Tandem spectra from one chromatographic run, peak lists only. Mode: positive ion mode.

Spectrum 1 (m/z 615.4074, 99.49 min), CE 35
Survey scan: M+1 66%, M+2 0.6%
mz,Abund
181.0825,4.3
195.1485,2.5
221.1116,5.1
233.2273,2.2
235.2024,2.3
237.1762,2.2
241.1572,2.5
247.1631,3.9
270.0410,2.0
273.2351,4.7
287.2682,7.3
299.3544,4.3
329.2852,4.4
351.3846,2.2
364.2776,3.7
365.3870,4.6
377.4468,3.9
379.4016,2.6
389.4452,5.0
393.4804,2.8
429.3909,15.4
430.5054,12.4
447.2975,3.7
448.2670,2.2
453.2281,2.8
478.4048,2.6
496.5444,3.8
514.4603,3.7
557.5275,24.0
558.5009,15.9
570.3174,2.2
580.6459,3.8
587.9977,4.1
597.4371,72.6
598.4424,100.0
599.4096,2.7

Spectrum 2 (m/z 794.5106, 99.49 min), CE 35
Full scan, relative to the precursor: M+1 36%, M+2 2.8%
mz,Abund
252.8427,5.2
267.7596,4.8
365.3749,7.9
382.8660,5.7
395.2887,5.3
433.4647,4.8
443.3676,5.7
504.0140,4.4
517.1830,4.4
557.1562,5.7
563.6523,8.0
578.6992,7.4
591.4947,5.2
597.5320,100.0
598.7532,7.8
601.4553,8.7
608.4001,5.8
613.6978,14.3
615.7318,4.9
632.1696,6.5
634.3671,6.5
662.3334,6.2
665.7458,13.1
682.7889,4.8
684.2273,11.2
700.8026,6.1
713.6296,6.6
740.2646,7.0
741.6437,17.3
745.4371,6.1
758.8262,16.5
759.4888,19.4
775.3054,51.1
776.0367,11.6
776.7245,13.9
784.4500,5.7

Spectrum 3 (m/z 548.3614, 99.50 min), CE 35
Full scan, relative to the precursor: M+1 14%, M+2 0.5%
mz,Abund
169.0345,1.9
183.0977,2.1
195.2119,1.9
209.0812,2.7
223.1912,2.0
235.2624,2.0
253.0619,1.9
277.2585,4.4
283.0896,2.0
291.1834,4.3
297.3530,42.7
303.3685,3.4
309.2364,3.9
313.2427,2.7
319.2786,2.2
327.3651,3.0
333.3588,5.4
335.2859,2.0
341.3265,5.7
345.2864,4.7
351.4210,14.9
353.4031,2.8
359.4192,1.9
369.3781,43.1
375.4141,2.2
387.4025,86.1
403.2939,2.6
405.2565,100.0
423.3110,46.7
459.4072,9.9
477.3915,10.8
495.3474,6.5
513.3817,8.4
529.4905,4.6
530.4322,7.2
531.2559,3.1

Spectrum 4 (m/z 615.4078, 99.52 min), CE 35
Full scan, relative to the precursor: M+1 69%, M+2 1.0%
mz,Abund
181.1468,2.2
209.1885,2.1
211.1927,2.0
221.1409,6.9
231.2195,2.5
233.2496,2.1
247.1341,5.2
261.2900,6.8
263.1285,2.4
277.2418,2.7
285.3185,2.8
287.3191,3.3
297.2509,2.3
299.2564,4.2
311.2572,5.0
331.3150,2.0
351.3510,2.0
353.2794,2.5
363.2168,3.4
377.2604,6.6
387.3329,2.6
389.3044,6.1
407.2951,2.3
415.4766,2.1
429.4521,19.8
445.3997,2.7
447.3570,4.3
491.4567,3.6
497.6649,1.9
523.4102,4.8
539.4791,4.6
555.5500,3.3
557.4905,20.6
579.5205,7.0
596.8436,9.2
597.5045,100.0

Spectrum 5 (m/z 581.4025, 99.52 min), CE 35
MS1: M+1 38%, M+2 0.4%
mz,Abund
195.0431,5.7
209.1597,3.9
211.0716,4.9
233.0925,4.8
247.1208,9.3
259.2144,5.5
269.1909,9.2
271.3040,4.2
273.2333,6.5
275.1446,5.0
285.3363,4.7
287.3188,6.6
299.2627,8.7
311.3036,9.7
313.2241,4.4
315.1732,4.0
317.3467,7.6
335.2366,5.1
339.3213,4.7
341.2604,4.9
361.2919,4.0
373.3118,4.3
395.2552,9.8
407.4512,4.8
413.4150,28.4
439.4537,4.8
441.4266,4.2
463.5021,4.9
479.5098,4.6
481.4697,9.5
505.4428,15.3
523.4664,17.7
539.4854,9.5
545.4940,5.5
562.6631,11.2
563.5374,100.0

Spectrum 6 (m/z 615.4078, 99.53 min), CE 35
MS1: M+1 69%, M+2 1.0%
mz,Abund
211.2511,3.0
221.1109,2.9
223.1811,2.9
233.0181,2.9
262.1254,3.4
273.2573,4.0
287.2250,3.4
289.2762,3.0
311.0229,3.8
312.0817,2.7
325.3202,4.8
347.3229,3.5
349.2538,2.8
351.4273,4.6
352.2380,2.5
364.2377,6.7
377.3098,9.2
381.4097,5.1
390.2403,4.9
391.4728,3.0
429.3783,15.6
430.3238,9.3
431.4551,2.4
445.3978,3.0
447.2738,5.3
448.3094,5.9
504.5478,2.7
513.3921,3.7
516.2889,4.5
524.5411,4.0
539.4824,2.9
557.4501,14.5
558.5623,21.9
580.4761,9.7
597.4307,61.3
598.4442,100.0

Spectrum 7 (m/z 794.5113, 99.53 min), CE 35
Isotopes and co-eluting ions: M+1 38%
mz,Abund
348.3372,6.1
369.1119,8.7
404.7898,7.6
427.1821,4.2
463.2449,4.6
484.9485,4.9
499.4067,15.2
510.5218,4.2
517.2991,5.3
522.6527,4.6
534.3510,7.6
537.5995,6.8
579.5898,7.6
591.6769,6.5
593.4149,4.2
597.4634,100.0
603.4194,4.2
613.5486,6.4
615.3362,26.0
620.3665,5.0
632.4510,4.9
642.2219,7.2
645.3321,4.2
717.4034,7.6
732.8961,7.9
734.4376,4.2
735.5653,4.9
749.1339,5.7
755.4293,4.9
758.0362,27.9
759.2949,39.3
760.1962,4.6
766.1569,6.1
775.7636,15.9
776.6157,13.6
777.3803,5.3

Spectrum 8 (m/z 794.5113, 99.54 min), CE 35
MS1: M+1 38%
mz,Abund
254.2260,3.8
255.0127,4.3
281.2278,4.3
307.2802,10.8
365.2396,9.2
373.1969,5.1
425.3174,3.8
483.5732,4.7
487.3650,4.9
501.6577,4.4
563.2996,6.1
564.6566,5.1
579.4984,9.2
588.6140,8.6
593.5090,5.1
597.5131,100.0
598.5273,7.6
615.2573,9.3
623.1661,5.2
626.6193,3.6
629.7562,4.1
643.5144,4.6
649.4252,6.6
654.3908,4.1
657.3375,6.6
667.5659,3.7
693.6049,5.6
704.3560,6.1
723.5667,3.6
738.7725,7.4
741.5866,4.3
749.7531,7.1
754.0553,6.6
759.4014,52.1
776.6452,9.4
777.5518,30.4

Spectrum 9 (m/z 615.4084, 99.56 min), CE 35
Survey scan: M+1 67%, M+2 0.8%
mz,Abund
183.0783,1.8
209.0957,2.9
221.1051,3.0
223.1143,1.7
233.1340,2.2
236.9334,2.3
247.3052,4.4
261.2428,5.5
277.1453,1.8
285.2057,2.8
287.1580,3.8
299.2208,5.5
311.2918,2.5
347.1416,1.9
351.2712,2.8
353.3870,2.6
365.3907,2.7
371.3245,2.6
373.3834,1.6
377.4092,5.3
389.3107,3.9
407.2025,2.0
429.4562,17.3
445.4677,2.1
447.3901,4.9
473.1770,2.3
479.4110,1.6
509.1526,3.4
513.5613,2.6
521.5515,1.7
523.3024,3.9
539.5146,2.7
557.4805,18.6
579.4953,8.6
596.8754,11.3
597.4933,100.0

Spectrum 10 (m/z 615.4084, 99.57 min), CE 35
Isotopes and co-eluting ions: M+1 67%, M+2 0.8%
mz,Abund
221.1063,4.2
233.1873,5.7
247.1998,3.4
261.2643,5.5
273.2282,4.7
275.2211,3.5
285.2988,6.6
288.2973,3.0
299.1072,3.0
312.2744,2.7
323.1652,6.3
327.2972,2.7
349.2949,3.2
365.2382,5.9
371.3873,4.2
388.8120,3.9
429.3812,16.6
430.4808,9.8
439.2382,2.9
445.3516,4.4
447.0507,5.5
465.1044,3.1
478.5330,3.1
484.4678,3.0
491.3232,3.4
498.7131,3.0
514.3044,4.3
522.3685,2.9
557.4797,26.8
558.3776,20.4
574.5401,3.0
579.5535,2.8
580.5485,8.4
597.4543,94.2
598.4951,100.0
599.3162,4.7

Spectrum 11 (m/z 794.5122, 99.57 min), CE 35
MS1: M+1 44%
mz,Abund
307.2807,3.5
382.7237,3.6
385.8497,5.4
396.1448,3.2
433.0518,4.8
452.4545,3.5
461.4420,4.2
485.4240,10.2
487.4474,5.9
504.5770,3.3
515.1000,3.8
517.1832,9.0
564.8807,3.5
580.2297,7.1
585.4612,3.5
597.5668,100.0
598.6226,13.0
614.2809,7.4
615.0938,3.5
629.3616,6.7
644.1407,4.9
647.6945,3.2
659.6122,3.5
661.6077,11.2
695.6437,4.6
701.2627,2.9
709.0134,2.9
711.6417,3.3
717.0336,3.2
729.9683,3.2
741.9084,5.1
745.1234,3.2
750.4512,8.3
751.7064,4.5
759.2072,15.6
777.5753,26.0

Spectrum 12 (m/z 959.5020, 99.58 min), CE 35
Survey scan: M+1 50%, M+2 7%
mz,Abund
471.4169,25.6
472.4241,5.0
527.3354,18.4
528.4932,2.8
795.4568,100.0
796.6068,39.9
914.1779,1.8
915.1486,1.2

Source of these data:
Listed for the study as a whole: Petroselinum crispum, blank sample
Instrument: LTQ-FT (Thermo Fisher Scientific)
This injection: cultivar: Paramount; tissue: shoot; organism: Petroselinum crispum; treatment: cultivation shelf grown
Study: LC-MS analysis of parsley
Repository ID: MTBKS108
